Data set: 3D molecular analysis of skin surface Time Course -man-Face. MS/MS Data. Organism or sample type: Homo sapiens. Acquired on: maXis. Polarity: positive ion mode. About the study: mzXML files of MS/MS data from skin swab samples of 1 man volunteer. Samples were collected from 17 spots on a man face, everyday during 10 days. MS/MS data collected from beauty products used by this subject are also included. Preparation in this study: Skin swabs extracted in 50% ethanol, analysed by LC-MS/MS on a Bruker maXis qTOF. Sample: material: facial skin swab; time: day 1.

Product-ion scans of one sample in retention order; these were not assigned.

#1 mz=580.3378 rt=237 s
580.3361 100
431.1346 89
519.5274 81
578.3237 75
221.1357 73
209.1389 64
578.1914 62
221.7932 61
307.1758 60
488.5876 59

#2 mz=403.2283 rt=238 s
403.2286 100
401.1004 32
217.1232 26
225.1912 26
384.3271 26
213.1298 25
386.2200 24
154.0594 24
247.1490 22
358.9579 22

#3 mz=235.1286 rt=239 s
143.0221 100
159.1351 88
183.9020 68
223.9147 56
191.9709 9

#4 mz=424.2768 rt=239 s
424.2806 100
110.0687 44
232.1341 38
113.0558 36
139.0536 36
149.0247 31
422.2711 31
337.2561 29
345.2341 29
360.2218 29

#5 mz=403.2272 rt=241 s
403.2320 100
293.0683 36
89.9725 26
147.1199 25
246.1428 23
387.1980 23
385.2137 21
247.1649 21
269.0043 21
369.2268 20

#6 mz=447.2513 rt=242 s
447.2515 100
146.0394 20
132.1044 19
186.0785 19
232.1222 19
165.0936 19
393.7606 19
361.1032 18
215.1337 18
169.0853 17

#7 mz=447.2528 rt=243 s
447.2523 100
165.0963 56
431.2370 53
319.1292 46
291.1991 44
309.2046 41
293.2181 36
148.1103 34
273.1429 34
301.0089 34

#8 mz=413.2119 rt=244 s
413.2164 100
411.2066 55
187.0220 49
231.0983 39
213.1154 39
368.2139 39
158.0824 38
251.0127 38
110.0729 37
410.2441 37

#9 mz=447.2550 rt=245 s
447.2551 100
353.3316 52
159.0899 48
435.4310 47
224.1024 47
211.0632 42
369.1105 42
295.0920 39
291.1918 38
165.0899 37

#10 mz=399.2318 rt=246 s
399.2316 100
147.1019 69
336.0438 50
397.6997 48
187.9373 42
210.1217 41
269.1380 41
317.0313 38
343.1369 35
95.0622 34

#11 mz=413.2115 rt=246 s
413.2098 100
238.8594 44
411.2064 44
322.1870 42
306.0852 40
313.0923 38
132.1066 36
250.1777 36
293.0885 36
387.1964 36

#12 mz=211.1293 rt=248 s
209.0740 100
211.1302 77
209.0267 47
107.0927 45
135.0809 41
135.1156 41
172.9501 40
194.0792 39
165.1129 35
166.0553 34

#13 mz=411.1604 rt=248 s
411.1602 100
403.4714 21
409.2769 19
107.0474 18
289.1391 17
138.9363 17
281.1707 16
344.1735 16
251.1228 16
375.2550 16

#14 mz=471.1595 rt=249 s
471.1642 100
438.1886 37
214.1042 34
295.1634 34
297.1914 32
381.1848 28
336.8906 27
291.1121 26
143.1053 25
245.1287 24

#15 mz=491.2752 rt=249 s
491.2780 100
312.1843 25
236.1204 23
161.0262 21
488.2534 21
405.7133 19
259.0792 19
489.3007 19
276.1540 18
356.9057 18

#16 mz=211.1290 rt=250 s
211.1303 100
164.0480 23
209.1122 16
195.1286 11
192.1541 10
136.1190 5

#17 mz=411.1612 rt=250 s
411.1627 100
139.1474 18
184.0773 17
340.2264 17
198.1035 16
123.0748 16
369.2338 16
356.1839 15
170.1088 14
223.1319 14

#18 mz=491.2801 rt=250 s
491.2846 100
225.1193 15
489.1022 14
199.1245 12
371.1906 11
405.2167 11
141.0508 10
399.0578 10
442.9003 10
193.0214 10

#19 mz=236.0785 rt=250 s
236.0818 100
195.1453 46
155.0713 45
219.2160 42
234.0939 41
132.9679 38
123.0682 33
210.9300 33
217.1083 22
222.1045 16

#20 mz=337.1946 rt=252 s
337.1989 100
335.1835 50
274.1268 37
147.0969 35
183.1143 35
272.0613 35
110.9788 32
161.9416 32
121.1023 31
238.1123 25

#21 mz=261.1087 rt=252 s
261.1085 100
110.0332 12
259.1273 10
192.9939 10
195.1038 9
166.9388 8

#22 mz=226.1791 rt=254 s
208.2276 100
192.1157 89
191.1789 77
191.0304 74
115.9629 73
151.1044 73
97.0715 71
107.1298 71
151.1485 71
111.0796 69

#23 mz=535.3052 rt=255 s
535.3108 100
532.3396 32
519.8726 32
450.0078 30
209.0988 27
265.1496 27
254.1440 26
375.1974 25
213.1095 23
274.2919 23

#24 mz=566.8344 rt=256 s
254.1471 100
265.1729 73
558.8638 67
455.1905 66
418.7530 65
210.1100 61
212.1256 60
276.1573 60
355.0845 59
199.1250 57

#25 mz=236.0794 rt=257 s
236.0794 100
163.0751 34
185.0616 24
214.0664 22
119.0002 21
105.0450 20
223.0254 20
116.9336 19
167.1446 18
189.1096 18

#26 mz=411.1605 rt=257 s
411.1591 100
362.2156 17
236.0868 16
259.0984 14
323.8394 14
279.2188 13
378.2412 11
261.9736 11
284.7060 10
355.2383 10

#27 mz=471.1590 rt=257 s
471.1620 100
225.7620 18
469.2104 17
387.2394 16
447.1286 16
444.2840 16
319.2143 15
288.2126 15
453.1967 14
109.0354 14

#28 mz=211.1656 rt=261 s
211.1666 100
209.0777 48
209.1168 42
135.1190 37
89.9573 37
184.1259 35
169.1342 31
164.0455 29
121.0979 27
195.1370 27

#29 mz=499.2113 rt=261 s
499.2145 100
257.1446 14
488.4248 13
481.2684 12
497.2245 12
497.2664 12
331.1905 12
210.1154 11
460.9405 11
331.6796 11

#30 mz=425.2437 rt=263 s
423.2239 100
425.2444 92
379.1513 32
331.2268 30
369.1385 30
236.0837 29
331.1616 29
411.2563 29
223.1083 28
311.0916 28

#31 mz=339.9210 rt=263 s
337.1937 100
337.9155 95
315.0992 75
291.2072 72
220.0804 67
151.0823 66
271.1660 62
338.2985 61
163.0784 59
295.0919 58

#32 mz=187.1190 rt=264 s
187.1192 100
125.9867 55
143.9614 34
145.1086 30
96.0233 28
163.9385 28
95.0834 27
114.9556 26
80.9562 21
127.0882 20

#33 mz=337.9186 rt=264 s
323.2417 100
336.1934 91
249.0897 87
193.1654 84
179.0706 82
335.1938 80
279.2319 73
199.0573 71
277.8070 71
253.0917 70

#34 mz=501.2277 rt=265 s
501.2310 100
146.0971 9
199.1248 8
177.1125 8
133.0862 8
485.4521 6
492.1228 6
488.5882 6
337.9188 6
375.7066 6

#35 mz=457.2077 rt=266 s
455.2248 100
457.2016 12

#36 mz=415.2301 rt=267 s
415.2317 100
125.0986 18
227.1294 17
171.1001 13
189.1137 12
413.2053 10
102.0679 9
367.1151 8
133.1771 8
399.2017 8

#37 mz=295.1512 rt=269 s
295.1512 100
239.1262 54
97.1009 36
273.1099 32
109.0251 29
279.2320 29
133.1059 27
242.0847 26
255.0966 25
293.1720 25

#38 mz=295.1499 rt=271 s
295.1525 100
293.1811 19
163.1116 17
275.1003 13
229.1872 13
178.0919 12
274.0812 12
189.1700 12
112.0087 11
261.1370 11

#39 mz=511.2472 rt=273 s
511.2441 100
450.2568 76
265.1530 58
77.0120 56
263.1249 56
273.1690 54
274.1172 54
117.0564 52
340.1203 52
390.6897 51

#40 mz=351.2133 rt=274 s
351.2141 100
237.1063 15
198.1654 14
303.6735 12
349.0276 12
128.0458 11
307.1865 11
284.0416 11
201.1689 10
295.2870 10

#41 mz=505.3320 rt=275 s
505.3341 100
448.1231 13
376.1855 12
277.1046 11
489.2620 9
281.0912 9
503.2588 9
488.2500 9
339.1049 9
434.2239 9

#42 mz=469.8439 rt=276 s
467.2220 100
468.2498 66
467.3026 64
243.1514 55
249.1057 41
468.2801 41
125.0615 40
286.0682 38
467.2645 38
203.1443 37

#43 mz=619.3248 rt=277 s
619.3281 100
457.2841 42
617.0504 19
617.2849 18
203.0564 18
616.4791 17
391.2057 16
607.0914 15
287.1699 15
221.1272 14

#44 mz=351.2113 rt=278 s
351.2140 100
332.6957 20
278.2152 17
291.1870 17
349.2694 16
228.1338 15
229.0757 15
207.0919 15
283.1584 15
299.1402 15

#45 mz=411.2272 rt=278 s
409.2262 100
211.0864 92
297.1093 85
277.2302 83
128.0571 77
226.0493 73
260.2500 70
409.2654 65
156.9783 63
347.2192 60

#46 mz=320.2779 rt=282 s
320.2761 100
302.2703 52
284.2654 41
266.2468 26
123.1147 24
281.9556 24
250.8328 21
302.2958 20
197.0546 19
207.2150 18

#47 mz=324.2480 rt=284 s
324.2506 100
304.2735 14
121.1001 10
121.1220 9
130.8877 9
267.2799 9
319.6873 9
283.1766 8
287.1154 8
320.2747 8

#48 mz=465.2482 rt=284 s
465.2466 100
462.2731 69
367.0573 51
130.1056 50
251.1859 45
337.0914 43
462.6983 43
339.9293 39
463.2636 39
427.2423 38

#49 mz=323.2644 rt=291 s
262.2121 100
323.2672 83
263.2222 28
264.2300 24
170.0232 11
213.7869 10
321.1784 10
168.9040 10
283.1599 10
255.1313 9

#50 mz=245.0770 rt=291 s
245.0748 100
144.9900 41
84.1075 38
101.9934 36
203.9930 36
107.0947 34
215.1130 34
135.0485 31
93.9690 29
225.1075 29

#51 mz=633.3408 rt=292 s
630.3361 100
630.8427 54
631.0770 35
633.3329 35
199.1105 31
139.1170 30
503.5480 30
591.3690 30
630.0924 27
583.6600 26

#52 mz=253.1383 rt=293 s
253.1411 100
184.1125 24
143.1077 24
193.0907 24
251.1548 24
171.1306 21
169.1240 21
149.1316 19
211.2020 18
241.1348 16

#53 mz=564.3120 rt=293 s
564.3086 100
562.2997 31
501.8970 25
526.2678 24
561.3254 21
543.2641 20
171.1399 20
200.8612 20
340.0946 19
167.0648 18

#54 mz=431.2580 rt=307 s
431.2593 100
315.1454 30
370.2064 23
311.8892 23
348.7637 23
237.2075 22
429.2403 21
171.1371 21
196.0753 21
389.2240 21

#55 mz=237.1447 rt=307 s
114.8917 100
235.1342 94
235.1643 87
154.9600 85
219.2076 79

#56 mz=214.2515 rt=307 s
214.2496 100
187.1353 34
123.1148 27
197.1302 24
212.1896 24
169.1189 22
184.0972 22
80.0579 21
195.1400 16
177.0946 15

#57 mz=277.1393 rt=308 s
277.1406 100
275.2645 48
234.9601 28
138.0301 25
237.0698 22
258.2698 21
155.1089 20
151.1120 19
140.0437 18
273.1332 18

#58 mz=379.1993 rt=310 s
379.2034 100
377.2283 22
305.9427 11
353.1523 11
171.1370 9
295.1845 9
156.0745 8
206.0651 8
283.1670 8
337.0298 8

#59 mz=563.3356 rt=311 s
537.9749 100
465.1549 89
75.0234 77
426.1530 77
436.8649 77
295.1603 75
553.2742 75
309.1710 72
559.9795 72
225.1195 69

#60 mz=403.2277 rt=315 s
403.2318 100
401.2122 65
401.7155 42
171.1396 13
362.1815 12
181.1325 12
400.7178 12
127.1106 11
383.2977 10
152.9793 10

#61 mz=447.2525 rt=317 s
445.2401 100
447.2517 94
445.7392 36
422.2383 14
422.8888 11
358.0233 10
387.2315 10
335.0152 9
413.2890 8
407.0735 8

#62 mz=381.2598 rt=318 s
381.2626 100
261.1207 23
176.0314 20
124.0661 19
240.1129 19
341.1268 19
379.2383 19
206.1192 18
227.0077 18
333.7163 18

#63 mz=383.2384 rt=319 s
381.2598 100
383.2392 94
288.1383 22
265.1854 19
355.2383 19
329.1943 17
235.9614 16
359.1540 15
365.1002 15
380.2647 15

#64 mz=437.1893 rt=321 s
437.1929 100
435.2679 25
249.1449 23
209.1218 22
435.2295 14
431.3664 14
187.1306 13
318.6635 13
238.1801 13
233.0934 12

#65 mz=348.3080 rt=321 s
346.2940 100
348.3062 70
250.1542 59
247.1522 52
310.7022 51
247.1303 50
77.0941 47
311.9137 43
284.6960 42
239.1548 41

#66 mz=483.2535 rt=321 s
483.2587 100
455.0503 28
343.1738 25
481.2512 22
249.1525 21
309.2060 20
312.3814 20
161.1349 19
139.0912 18
211.0950 18

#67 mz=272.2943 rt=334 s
229.2085 100
157.1182 95
255.1735 76
181.1516 75
189.1538 73
253.2220 71
261.8002 64
270.2170 64
272.2946 64
98.9831 55

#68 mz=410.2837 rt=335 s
408.6981 100
160.0027 90
349.2809 87
309.0945 85
373.2690 85
287.1666 79
408.1993 79
251.1265 75
376.3051 67
243.2135 65

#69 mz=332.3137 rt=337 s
332.3148 100
149.0605 27
314.3024 18
297.2947 6
150.0641 6
315.3022 6
330.2955 6
279.2587 5
105.0308 5
266.1037 5

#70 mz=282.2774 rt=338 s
282.2792 100
253.2673 11
266.1949 6
123.1149 6
264.2760 6
262.2545 6
111.1322 5
267.2870 5
280.1943 5
205.2010 5

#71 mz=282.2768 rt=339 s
282.2763 100
243.2382 14
266.2844 13
265.2571 13
280.2244 11
264.2726 11
252.3042 10
112.0635 10
179.1799 9
170.8628 8

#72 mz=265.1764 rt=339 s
265.1757 100
229.1903 46
189.0633 45
221.1213 40
263.1672 39
247.1650 35
263.1122 33
197.0073 25
262.7863 21
123.1171 15

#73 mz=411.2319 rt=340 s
411.2355 100
112.0804 48
401.2125 47
369.1505 42
386.1519 39
163.0252 35
409.1084 34
311.1342 31
353.2047 31
292.0029 30

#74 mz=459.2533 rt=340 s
459.2578 100
199.1677 31
451.2202 25
207.0317 20
157.1029 19
159.0723 19
177.1104 19
261.1368 19
435.2440 18
200.1764 18

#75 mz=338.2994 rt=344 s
338.2957 100
336.2178 63
297.1986 52
261.0791 48
313.7091 38
317.1736 38
336.0951 35
280.2274 33
112.0824 29
295.2256 28

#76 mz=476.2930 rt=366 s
476.2910 100
393.1585 60
411.1794 53
225.1566 39
287.1880 37
261.1709 34
243.1530 31
412.1816 31
324.2195 29
473.9183 28

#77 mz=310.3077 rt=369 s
310.3106 100
280.2969 32
308.2545 24
123.0793 22
121.0125 18
163.1444 18
215.8638 17
106.0735 17
191.0990 16
121.1242 15

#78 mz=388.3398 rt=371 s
388.3388 100
349.2989 30
311.3163 29
295.7076 25
322.2654 24
371.2484 21
213.0484 19
132.1031 15
283.2590 14
280.2704 14

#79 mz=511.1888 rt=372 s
443.2026 100
445.2035 25
444.2095 23
275.1925 11
257.2597 10
489.9218 10
494.4697 9
370.2866 9
508.9622 8
272.1601 8

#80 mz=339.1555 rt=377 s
339.1570 100
142.9387 7
317.1763 4
277.1470 4
111.8801 3
243.7843 3
291.2343 3
324.7173 3
234.2706 3
332.8623 3

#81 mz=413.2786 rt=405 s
144.0764 100
166.0892 57
329.1870 43
177.1087 41
210.1147 38
289.1696 36
133.0852 35
188.1012 32
111.1152 30
318.1898 30

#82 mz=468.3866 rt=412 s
451.3641 100
465.7749 50
468.3843 36
452.3648 26
466.7822 23
283.1749 17
453.3580 16
465.2751 16
196.0922 13
445.2208 13

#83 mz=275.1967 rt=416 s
248.8920 100
233.0693 88
215.1367 81
271.1303 77
273.1758 69
255.1256 67
175.1086 62
131.0770 25
257.1929 17
240.2767 10

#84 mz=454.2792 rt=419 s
255.2318 100
421.2482 38
256.2361 37
451.7828 31
211.2085 28
452.2297 28
422.2338 27
96.0896 26
338.6978 26
313.1910 25

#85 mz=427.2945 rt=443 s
144.1151 100
210.1660 92
424.8607 57
425.3683 54
175.0919 48
299.2728 48
326.3962 48
175.1972 46
135.0851 43
359.3069 43

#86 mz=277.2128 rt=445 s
277.2138 100
243.2135 34
181.1185 26
97.0970 22
93.0759 21
241.1225 21
165.1645 19
191.1376 19
85.1016 18
167.1065 18

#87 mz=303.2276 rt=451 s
287.2344 100
111.1278 62
171.1470 62
223.2066 56
143.1055 55
122.0900 51
219.2164 51
238.2355 51
287.1967 50
259.2364 47

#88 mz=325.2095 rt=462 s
325.2110 100
279.2313 16
280.2405 16
233.2240 10
113.1066 10
173.1282 10
98.0662 9
285.2760 9
127.1084 9
250.1430 9

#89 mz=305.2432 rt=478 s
305.2433 100
180.1589 19
162.9082 18
241.8649 16
116.0551 15
155.0220 15
263.1380 15
95.0875 13
261.2269 13
97.8791 12

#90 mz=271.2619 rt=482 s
271.2598 100
167.1430 17
153.1241 16
135.1178 16
199.8774 15
97.0692 15
117.1012 14
237.2251 14
225.1189 14
107.0862 13

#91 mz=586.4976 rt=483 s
315.2268 100
582.8630 24
569.4907 22
568.4936 20
584.5447 19
583.5547 18
584.1550 17
362.9294 15
551.4822 15
200.1255 14

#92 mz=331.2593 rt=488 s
331.2601 100
274.2589 30
265.2503 28
293.2410 28
163.1496 25
313.2895 24
275.2354 23
311.2953 23
299.2709 20
253.1898 20

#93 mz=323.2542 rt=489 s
323.2536 100
307.1132 46
143.1030 39
261.2172 35
306.2523 35
141.1739 34
137.0869 32
197.0797 32
233.1632 32
321.2909 32

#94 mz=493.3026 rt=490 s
493.3050 100
491.3449 9
347.2523 8
491.3985 8
359.8974 8
490.9795 7
155.0665 7
227.2116 6
291.9072 6
438.3052 6

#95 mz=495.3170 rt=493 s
495.3206 100
226.9519 24
493.3036 20
492.8821 11
453.3260 10
493.7946 10
427.2672 9
492.9988 8
263.1378 8
311.2998 8

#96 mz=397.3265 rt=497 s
397.3269 100
395.1831 13
111.8991 12
369.3756 10
327.2298 9
335.2414 8
395.2386 8
381.7717 8
235.1031 7
245.1879 7

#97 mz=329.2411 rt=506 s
329.2437 100
286.2738 24
173.9727 10
310.3098 9
327.2225 8
191.0609 8
268.2803 8
153.1593 7
273.6992 7
285.2776 7

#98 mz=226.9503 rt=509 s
118.9632 100
131.1018 92
158.9644 81
109.0977 77
131.1314 77
191.1787 64
90.9776 62
167.1419 57
184.9803 51

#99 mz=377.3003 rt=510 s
377.3045 100
315.2725 26
226.9479 19
238.9210 19
243.9493 18
375.3362 16
172.8691 14
289.2137 14
299.6912 11
308.8807 10

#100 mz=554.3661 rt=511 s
554.3685 100
524.3548 48
551.3406 32
550.8454 29
551.8787 22
551.6652 18
518.3264 16
543.3699 15
524.8580 14
174.0145 13
